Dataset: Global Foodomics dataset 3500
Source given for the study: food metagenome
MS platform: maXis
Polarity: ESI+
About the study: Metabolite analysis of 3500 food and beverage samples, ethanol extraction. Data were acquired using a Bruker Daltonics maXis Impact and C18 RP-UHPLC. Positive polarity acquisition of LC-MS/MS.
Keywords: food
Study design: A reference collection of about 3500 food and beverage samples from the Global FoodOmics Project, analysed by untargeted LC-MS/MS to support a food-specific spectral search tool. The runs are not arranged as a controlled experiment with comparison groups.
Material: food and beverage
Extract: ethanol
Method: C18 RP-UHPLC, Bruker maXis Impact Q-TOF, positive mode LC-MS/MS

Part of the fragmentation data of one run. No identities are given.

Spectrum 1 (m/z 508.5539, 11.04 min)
m/z  Intensität
506.4141  76
506.5483  28
508.5577  999

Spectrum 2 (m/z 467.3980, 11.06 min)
m/z  Intensität
174.1054  8
201.0568  8
201.0953  364
202.1009  111
203.1101  54
467.3981  999

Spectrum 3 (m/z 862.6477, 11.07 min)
m/z  Intensität
89.0626  56
95.0898  26
133.0890  169
151.1031  23
177.1147  98
263.2404  37
283.2688  113
284.2699  28
289.2618  27
307.2692  999
308.2731  217
309.2861  346
310.2904  88
335.3021  46

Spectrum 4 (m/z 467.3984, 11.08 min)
m/z  Intensität
201.0944  443
202.1010  147
203.1104  85
467.3988  999

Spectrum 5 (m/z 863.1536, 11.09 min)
m/z  Intensität
89.0628  64
95.0883  24
133.0889  137
177.1152  72
245.2320  47
263.2426  46
283.2697  57
289.2552  28
307.2691  999
308.2735  224
309.2846  428
310.2866  106
335.3026  25
861.6039  25

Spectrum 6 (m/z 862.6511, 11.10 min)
m/z  Intensität
89.0623  57
109.1048  26
133.0886  161
149.1364  28
177.1155  55
195.1239  36
245.2341  45
263.2421  50
283.2678  56
289.2579  31
307.2693  999
308.2722  204
309.2840  475
310.2881  136

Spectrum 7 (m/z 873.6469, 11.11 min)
m/z  Intensität
89.0636  49
133.0885  107
165.0972  58
177.1156  69
195.1283  40
263.2412  52
283.2698  44
307.2701  999
308.2726  277
309.2857  481
310.2884  94
335.3021  40
833.4899  48
871.6350  45

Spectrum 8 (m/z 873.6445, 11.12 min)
m/z  Intensität
95.0880  38
133.0882  132
165.0939  55
177.1151  48
195.1267  34
245.2312  65
263.2440  48
283.2664  67
307.2694  999
308.2708  199
309.2852  507
310.2876  131
351.2947  38
833.4892  58

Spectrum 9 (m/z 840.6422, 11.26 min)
m/z  Intensität
89.0634  49
109.1036  48
121.1027  42
133.0893  142
165.0946  70
177.1139  71
245.2292  56
263.2367  44
283.2682  51
307.2706  973
308.2768  185
309.2848  999
310.2896  148
351.2952  46

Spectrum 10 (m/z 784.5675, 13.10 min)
m/z  Intensität
133.0852  110
137.1325  60
144.0773  50
245.2271  136
263.2380  107
307.2618  999
308.2643  206
309.2709  49
311.2952  80
701.3914  608
702.3978  205
703.4009  54
745.4175  349
746.4174  101

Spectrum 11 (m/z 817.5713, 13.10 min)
m/z  Intensität
133.0860  77
184.0730  799
245.2268  62
263.2365  64
307.2630  714
308.2670  128
537.3364  95
537.8319  51
677.4504  112
677.9485  67
745.4200  194
746.4197  113
789.4443  120
817.5718  999

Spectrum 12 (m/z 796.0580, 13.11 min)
m/z  Intensität
133.0865  76
245.2244  48
263.2381  64
307.2625  671
308.2675  135
515.3200  129
515.8231  72
655.4380  125
655.9398  80
701.3927  185
702.4003  84
745.4159  124
746.4282  54
796.0593  999

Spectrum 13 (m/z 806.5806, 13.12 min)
m/z  Intensität
133.0861  103
165.0913  47
177.1113  65
184.0730  368
245.2251  71
263.2364  85
307.2635  999
308.2660  201
309.2754  51
745.4168  330
746.4212  114
747.4218  54
789.4484  152
790.4493  70

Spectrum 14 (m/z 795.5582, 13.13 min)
m/z  Intensität
133.0862  45
245.2266  43
263.2362  48
307.2629  409
308.2660  82
515.3188  110
515.8211  46
655.4386  88
655.9394  61
701.3929  212
702.3972  68
745.4187  143
746.4219  41
795.5577  999

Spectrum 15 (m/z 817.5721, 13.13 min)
m/z  Intensität
184.0732  999
185.0764  64
263.2366  35
307.2628  300
308.2651  71
537.3312  62
537.8352  34
677.4519  41
677.9522  35
745.4181  117
746.4191  36
789.4427  51
815.6981  54
817.5713  495

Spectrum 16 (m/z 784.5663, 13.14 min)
m/z  Intensität
95.0857  52
133.0865  94
177.1110  67
184.0729  62
245.2263  95
263.2368  134
307.2627  999
308.2658  217
309.2755  59
311.2953  103
701.3907  488
702.3974  157
745.4180  285
746.4193  103

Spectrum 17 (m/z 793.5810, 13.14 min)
m/z  Intensität
133.0861  87
245.2255  92
263.2369  132
307.2626  999
308.2656  195
515.3181  311
515.8203  177
655.4378  279
655.9395  215
656.4407  79
701.3916  534
702.3959  151
745.4180  308
746.4237  98

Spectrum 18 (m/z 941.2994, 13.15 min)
m/z  Intensität
89.0608  45
133.0860  129
177.1121  58
239.1494  55
245.2263  71
263.2368  106
307.2628  999
308.2663  222
309.2734  46
821.6099  80
865.6407  73
939.3500  57
939.6041  73
941.2967  924

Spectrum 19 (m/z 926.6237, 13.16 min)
m/z  Intensität
89.0606  55
133.0862  154
177.1125  75
239.1488  43
245.2260  70
263.2368  105
307.2629  999
308.2662  231
309.2733  52
821.6094  57
865.6381  81
866.6395  42
909.6619  62
926.6223  599

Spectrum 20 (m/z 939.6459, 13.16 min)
m/z  Intensität
89.0606  48
133.0860  151
177.1117  76
195.1231  35
239.1484  46
245.2264  70
263.2369  111
283.1747  37
307.2629  999
308.2653  219
309.2752  61
821.6102  49
865.6347  53
866.6404  28

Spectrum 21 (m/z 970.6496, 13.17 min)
m/z  Intensität
89.0605  66
133.0860  193
177.1121  103
195.1219  33
239.1482  36
245.2266  62
263.2363  106
283.1749  34
289.2533  29
307.2627  999
308.2660  222
309.2752  55
327.2013  34
970.6468  149

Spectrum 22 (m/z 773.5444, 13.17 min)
m/z  Intensität
89.0614  70
133.0860  188
177.1126  99
245.2260  101
263.2365  123
307.2629  999
308.2664  220
309.2773  94
633.4266  46
657.3662  288
658.3669  100
701.3926  243
702.3953  69
773.5455  360

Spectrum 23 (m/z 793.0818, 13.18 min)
m/z  Intensität
89.0607  85
133.0860  217
177.1126  106
245.2258  98
263.2355  115
307.2631  999
308.2668  227
309.2755  67
311.2949  73
364.2435  62
701.3926  253
702.3954  85
745.4184  149
746.4239  58

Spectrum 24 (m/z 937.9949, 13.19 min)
m/z  Intensität
89.0608  85
95.0863  28
133.0859  201
177.1123  101
195.1237  32
239.1489  41
245.2271  74
263.2375  97
283.1758  41
289.2546  24
307.2633  999
308.2668  218
309.2766  62
865.6396  24

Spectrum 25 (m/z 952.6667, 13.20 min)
m/z  Intensität
89.0606  78
133.0859  215
177.1130  117
195.1224  38
221.1405  34
239.1493  32
245.2266  62
263.2375  99
283.1725  39
307.2631  999
308.2665  250
309.2766  72
333.2752  34
351.2876  28
